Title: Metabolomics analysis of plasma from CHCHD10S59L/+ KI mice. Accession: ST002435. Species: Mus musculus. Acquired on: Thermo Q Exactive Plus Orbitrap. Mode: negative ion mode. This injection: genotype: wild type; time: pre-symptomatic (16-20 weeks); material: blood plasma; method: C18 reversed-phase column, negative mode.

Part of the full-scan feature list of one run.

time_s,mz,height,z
675,311.187,1.3e6,1
677,215.165,4.1e6,1
677,283.153,8.3e5,1
678,256.192,9.2e5,1
679,239.129,5.0e6,1
679,195.139,1.4e6,1
679,307.117,1.1e6,1
681,405.151,9.3e5,1
681,315.182,1.4e7,1
681,337.164,3.3e6,1
682,429.151,1.7e6,1
682,293.177,3.7e7,1
682,361.164,5.9e6,1
682,236.105,3.3e6,1
682,221.154,2.0e6,1
682,220.146,9.1e5,-
683,259.192,8.3e5,1
686,224.165,1.9e6,1
686,299.187,9.7e5,1
688,194.082,3.3e6,1
689,243.160,1.8e7,1
689,333.130,1.2e6,1
689,265.143,4.0e6,1
690,325.203,1.7e6,1
690,329.198,1.1e6,1
695,227.165,1.1e6,1
696,270.208,2.4e6,1
698,329.198,1.9e6,1
699,425.303,1.1e6,1
699,327.218,8.0e5,1
699,117.918,8.0e5,-
703,316.250,8.9e5,1
705,425.303,1.2e6,1
705,329.198,1.5e6,1
706,117.918,8.1e5,-
707,343.213,1.9e6,1
707,257.176,5.0e6,1
707,279.158,1.3e6,1
708,387.287,3.7e6,1
709,117.918,8.0e5,-
712,117.918,8.0e5,-
713,287.223,3.6e6,1
714,117.918,8.9e5,-
715,343.213,8.0e6,1
715,365.195,2.1e6,1
715,243.197,3.4e6,1
717,215.165,8.8e5,1
719,117.918,8.3e5,-
719,233.155,2.3e6,1
719,297.153,1.1e6,-
721,311.223,5.7e6,1
721,116.920,3.2e6,-
721,357.229,2.3e6,1
721,379.211,1.6e6,1
721,117.918,8.4e5,-
721,309.208,3.3e6,1
721,287.223,4.0e6,1
725,271.192,4.0e6,1
725,293.174,1.0e6,1
728,277.145,1.4e6,1
731,315.255,2.8e6,1
731,117.918,8.1e5,-
732,267.197,8.4e5,1
732,357.229,9.8e5,1
732,255.197,8.3e5,1
733,257.213,1.2e6,1
735,417.229,2.6e6,1
737,117.918,8.3e5,-
740,371.245,9.5e5,1
742,315.254,2.6e6,1
744,285.208,3.4e6,1
744,309.175,1.2e7,1
744,307.190,1.1e6,1
744,377.162,1.4e6,-
745,269.213,1.2e6,1
745,117.918,8.9e5,-
748,250.145,1.0e6,1
748,117.918,8.7e5,-
749,415.319,1.7e6,1
749,371.244,3.7e6,1
749,271.228,2.3e6,1
749,393.227,8.5e5,1
749,117.918,8.1e5,-
751,117.918,8.8e5,-
753,117.918,8.9e5,-
754,295.228,3.5e6,1
755,117.918,9.2e5,-
755,385.260,8.8e5,1
757,293.213,2.5e6,-
758,236.096,2.1e6,1
760,243.197,1.3e6,1
760,271.228,1.1e6,1
763,117.918,9.6e5,-
764,299.223,1.4e6,1
765,269.213,8.1e5,1
767,117.918,9.5e5,-
767,271.228,1.1e6,1
772,297.244,1.3e6,1
774,295.228,2.2e6,1
775,117.918,1.1e6,-
779,353.201,6.0e6,-
780,117.918,1.1e6,-
782,354.204,1.0e6,1
784,257.213,1.3e6,-
784,117.918,1.2e6,-
784,538.316,1.1e6,1
786,313.239,2.4e6,1
788,117.918,1.2e6,-
790,399.276,1.7e6,1
790,117.918,1.2e6,-
791,269.213,1.2e6,1
792,299.260,8.8e5,1
794,117.918,1.3e6,-
795,407.281,8.5e5,1
796,397.227,2.8e6,-
801,131.943,9.9e5,-
801,529.282,1.4e6,1
801,117.918,1.4e6,-
801,437.292,8.2e5,1
802,564.331,6.0e6,1
802,441.253,1.1e6,-
802,632.319,1.1e6,1
802,117.918,1.5e6,-
805,541.335,1.0e6,1
806,117.918,1.3e6,-
807,339.216,9.1e5,1
807,327.255,8.9e5,1
807,271.228,4.2e6,1
808,429.286,1.5e6,1
808,117.918,1.3e6,-
812,114.933,8.8e5,-
813,117.918,1.5e6,-
816,131.943,1.0e6,-
816,566.347,1.1e6,-
817,676.307,1.9e6,-
817,117.918,1.4e6,-
817,609.323,1.5e6,-
817,540.331,3.1e7,-
817,542.338,1.6e6,1
818,541.335,8.4e6,-
818,117.918,1.5e6,-
818,744.295,8.4e5,-
819,608.319,4.9e6,-
820,117.918,1.5e6,-
822,327.127,1.0e6,1
822,223.181,8.2e5,1
824,311.169,4.3e6,-
827,285.244,9.0e5,-
827,312.173,8.2e5,-
830,566.347,1.1e7,1
830,634.335,1.9e6,-
830,702.323,8.7e5,1
830,681.298,9.0e5,1
831,114.933,8.5e5,-
837,117.918,1.5e6,-
841,117.918,1.6e6,-
841,349.275,1.6e6,1
843,131.943,1.1e6,-
847,327.234,7.9e5,1
850,279.233,1.7e6,1
851,131.943,1.1e6,-
853,114.933,8.0e5,-
863,117.918,1.7e6,-
863,636.351,1.2e6,-
865,568.363,6.2e6,1
866,131.943,1.2e6,-
866,355.159,1.3e6,1
866,391.209,8.7e5,1
866,255.233,1.1e6,-
868,117.918,1.6e6,-
868,131.943,1.2e6,-
870,117.918,1.7e6,-
876,281.249,1.7e6,1
877,294.183,1.4e6,-
878,293.180,1.0e7,-
880,361.167,1.1e6,-
887,131.943,1.2e6,-
910,834.552,8.0e5,1
913,131.943,1.3e6,-
915,325.185,2.9e6,1
915,832.537,7.9e5,1
930,666.061,1.8e6,1
930,131.943,1.3e6,-
944,158.978,1.2e6,-
949,457.373,6.0e6,1
949,385.315,8.4e5,1
954,337.206,2.0e6,-
967,131.943,1.2e6,-
972,535.386,1.4e6,-
984,519.391,9.3e5,1
